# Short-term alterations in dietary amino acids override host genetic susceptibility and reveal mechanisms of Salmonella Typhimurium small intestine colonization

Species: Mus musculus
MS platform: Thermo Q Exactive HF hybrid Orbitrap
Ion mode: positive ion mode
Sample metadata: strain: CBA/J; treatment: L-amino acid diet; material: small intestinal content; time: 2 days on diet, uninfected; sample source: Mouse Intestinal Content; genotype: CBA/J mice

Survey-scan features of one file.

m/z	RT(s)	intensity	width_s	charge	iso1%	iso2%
533.270	222	8.7e5	2	1	34	-
114.620	222	3.9e5	14	-	-	-
133.331	222	2.5e6	1	-	-	-
500.295	222	2.3e6	18	-	-	-
1049.118	222	1.6e6	17	-	-	-
530.220	222	1.3e6	20	-	-	-
464.274	222	6.7e5	13	-	-	-
516.320	222	6.1e5	5	-	-	-
536.472	222	5.9e5	20	-	-	-
337.252	223	1.1e6	17	-	-	-
169.101	223	6.5e5	18	-	-	-
319.242	223	4.9e5	12	-	-	-
1041.606	223	1.1e6	13	1	25	-
533.287	223	8.5e5	12	-	-	-
142.078	223	5.6e5	15	-	-	-
117.070	223	3.2e5	8	-	-	-
533.550	223	4.5e5	10	-	-	-
179.086	223	4.0e5	10	-	-	-
171.117	224	6.4e5	16	-	-	-
119.085	224	6.7e5	7	-	-	-
338.256	224	3.5e5	9	-	-	-
547.340	224	3.0e5	13	-	-	-
1034.593	224	2.9e6	17	-	-	-
559.340	224	1.1e6	19	-	-	-
183.117	224	9.0e5	18	-	-	-
91.055	224	7.4e5	15	-	-	-
129.074	224	3.3e5	18	-	-	-
501.297	224	3.2e5	8	-	-	-
165.070	224	2.8e5	4	-	-	-
157.101	225	1.0e6	17	-	-	-
227.143	225	1.0e6	15	-	-	-
516.276	225	5.9e5	13	-	-	-
115.054	225	4.6e5	11	-	-	-
202.180	225	3.5e5	3	-	-	-
225.164	225	3.4e5	7	-	-	-
145.101	225	6.3e5	18	-	-	-
516.320	225	6.2e5	3	-	-	-
533.384	225	6.0e5	3	-	-	-
1040.605	225	2.8e6	12	-	-	-
141.070	225	5.7e5	9	-	-	-
131.086	225	4.8e5	19	-	-	-
617.365	225	4.4e5	9	-	-	-
533.274	226	7.6e5	3	-	-	-
464.263	226	6.6e5	18	-	-	-
530.206	226	6.5e5	20	-	-	-
1033.092	226	4.9e5	7	-	-	-
537.470	226	4.2e5	20	-	-	-
531.214	226	4.1e5	19	-	-	-
197.133	226	4.0e5	8	-	-	-
70.065	226	2.8e5	8	-	-	-
126.022	226	1.4e6	18	-	-	-
118.065	226	2.9e5	6	-	-	-
185.132	226	6.0e5	12	-	-	-
209.132	226	2.1e6	9	1	18	-
130.098	226	1.6e6	10	-	-	-
1032.091	226	1.1e6	9	-	-	-
515.316	226	9.4e5	16	-	-	-
114.730	226	8.1e5	16	-	-	-
1035.594	226	7.9e5	15	-	-	-
128.062	226	7.9e5	14	-	-	-
159.117	226	7.4e5	7	-	-	-
155.085	226	6.2e5	19	-	-	-
1042.107	226	5.8e5	9	-	-	-
223.148	226	3.4e5	9	-	-	-
465.266	226	3.3e5	18	-	-	-
124.570	226	3.2e5	17	-	-	-
133.580	227	1.2e6	20	-	-	-
143.086	227	8.4e5	18	-	-	-
199.148	227	8.0e5	16	-	-	-
208.064	227	6.9e5	12	-	-	-
105.070	227	6.0e5	16	-	-	-
129.070	227	5.4e5	13	-	-	-
534.359	227	4.6e5	2	-	-	-
156.093	227	3.7e5	11	-	-	-
500.284	227	2.0e6	19	-	-	-
211.148	227	5.2e5	13	-	-	-
213.164	227	3.9e5	6	-	-	-
185.096	227	3.6e5	5	-	-	-
1040.103	227	2.4e6	16	1	85	-
114.619	227	1.5e6	17	-	-	-
537.327	227	1.3e6	18	-	-	-
536.458	227	1.3e6	19	-	-	-
129.072	227	5.2e5	22	-	-	-
533.101	227	4.6e5	12	-	-	-
533.555	227	4.3e5	18	-	-	-
257.895	227	2.7e5	17	-	-	-
181.101	227	3.5e5	14	-	-	-
501.288	228	6.1e5	18	-	-	-
116.511	228	4.4e5	17	-	-	-
534.309	228	1.2e6	3	-	-	-
533.094	228	4.5e5	20	-	-	-
533.383	229	5.3e5	2	-	-	-
533.377	229	7.0e5	3	-	-	-
516.321	230	4.5e5	3	-	-	-
534.295	230	3.2e5	2	-	-	-
533.558	230	2.9e5	4	-	-	-
534.354	232	6.5e5	7	-	-	-
514.283	232	4.2e5	10	-	-	-
531.310	233	3.1e6	12	1	33	-
74.096	233	1.8e6	4	-	-	-
427.291	233	9.6e5	7	1	32	-
316.223	233	3.2e5	6	-	-	-
103.839	234	4.0e5	7	-	-	-
104.377	234	3.8e5	7	-	-	-
533.273	234	2.8e5	2	-	-	-
116.071	234	3.0e5	7	-	-	-
111.055	235	7.6e5	6	-	-	-
125.071	235	6.3e5	8	-	-	-
680.480	235	4.1e5	30	1	43	-
516.322	235	2.7e5	9	-	-	-
188.092	235	1.5e6	6	-	-	-
105.104	235	8.1e5	7	-	-	-
265.155	235	8.6e5	5	-	-	-
298.114	235	4.9e5	6	-	-	-
512.344	236	1.7e6	6	1	30	-
539.284	236	4.3e5	28	-	-	-
444.186	236	5.7e5	6	-	-	-
336.137	237	1.1e6	6	-	-	-
288.123	237	2.8e5	5	-	-	-
74.096	237	2.7e6	8	-	-	-
218.139	237	5.5e5	5	-	-	-
104.110	238	7.4e5	6	-	-	-
502.323	238	4.0e5	12	-	-	-
561.357	239	1.4e6	10	1	36	-
570.397	239	1.0e6	4	1	30	-
619.410	239	4.3e5	4	1	32	-
593.256	239	3.2e5	12	-	-	-
105.110	240	2.7e6	3	-	-	-
160.133	240	1.0e6	2	-	-	-
102.128	240	5.2e5	10	-	-	-
76.076	240	3.9e5	2	-	-	-
278.197	241	4.9e5	9	1	17	-
574.352	242	3.1e6	7	1	31	5
149.137	242	1.1e6	2	1	8	-
634.413	242	3.0e5	7	-	-	-
160.133	242	1.1e6	3	1	11	-
118.086	243	4.9e5	9	-	-	-
102.128	243	5.4e5	2	-	-	-
92.037	244	8.8e5	4	-	-	-
76.076	244	1.3e6	6	1	5	-
560.376	244	2.8e5	9	1	26	-
160.133	244	7.1e5	2	-	-	-
118.086	246	4.9e5	2	-	-	-
722.510	246	2.8e5	13	-	-	-
293.113	247	7.4e5	7	1	15	-
445.233	247	3.2e5	15	-	-	-
721.506	247	5.0e5	14	-	-	-
519.310	247	1.2e6	13	1	29	-
118.086	247	5.3e5	12	-	-	-
444.379	247	3.3e5	16	-	-	-
74.096	248	2.6e6	3	-	-	-
513.300	248	4.4e5	13	-	-	-
104.107	248	2.9e6	2	-	-	-
560.263	248	3.5e5	13	-	-	-
74.096	249	2.9e6	1	-	-	-
496.273	249	6.6e5	16	-	-	-
478.262	249	3.6e5	14	1	31	-
112.050	251	1.3e6	2	-	-	-
231.170	252	1.2e6	4	-	-	-
112.050	252	2.2e6	1	-	-	-
111.055	252	1.1e6	3	-	-	-
494.812	252	6.1e5	1	-	-	-
102.128	252	5.7e5	14	-	-	-
231.170	253	1.4e6	4	1	12	-
304.175	253	2.3e6	6	1	15	-
509.289	253	5.1e5	6	1	27	5
494.812	254	5.0e5	1	1	10	-
111.055	254	1.3e6	3	-	-	-
434.326	255	1.8e6	11	1	28	4
416.316	255	3.1e5	11	-	-	-
111.055	255	1.5e6	1	-	-	-
228.098	255	7.2e5	8	1	12	13
549.320	255	1.2e6	14	1	29	5
514.283	255	5.7e5	11	-	-	-
413.276	256	8.4e5	7	1	20	-
155.129	256	8.0e5	2	-	-	-
141.034	256	5.4e5	1	-	-	-
137.046	256	4.4e5	1	-	-	-
455.188	256	9.0e5	7	1	20	3
111.055	257	1.6e6	2	-	-	-
155.129	257	9.3e5	1	-	-	-
116.071	257	3.5e5	37	-	-	-
250.080	257	3.3e5	7	-	-	-
155.129	258	1.0e6	3	1	7	-
104.107	258	8.6e5	4	-	-	-
494.811	258	6.0e5	1	1	9	-
137.046	258	2.8e6	2	-	-	-
668.400	258	3.5e5	8	-	-	-
90.092	259	6.2e5	7	1	5	-
507.273	259	4.3e5	7	1	26	-
496.178	259	3.1e5	5	1	19	-
556.348	259	2.9e5	8	-	-	-
500.167	259	4.2e5	4	-	-	-
295.165	260	4.1e5	7	1	16	-
111.055	260	1.9e6	3	-	-	-
494.812	260	1.1e6	1	-	-	-
142.037	260	3.5e5	3	-	-	-
533.272	261	1.7e6	10	1	29	-
394.176	261	4.1e5	9	1	29	-
104.107	261	6.3e5	11	-	-	-
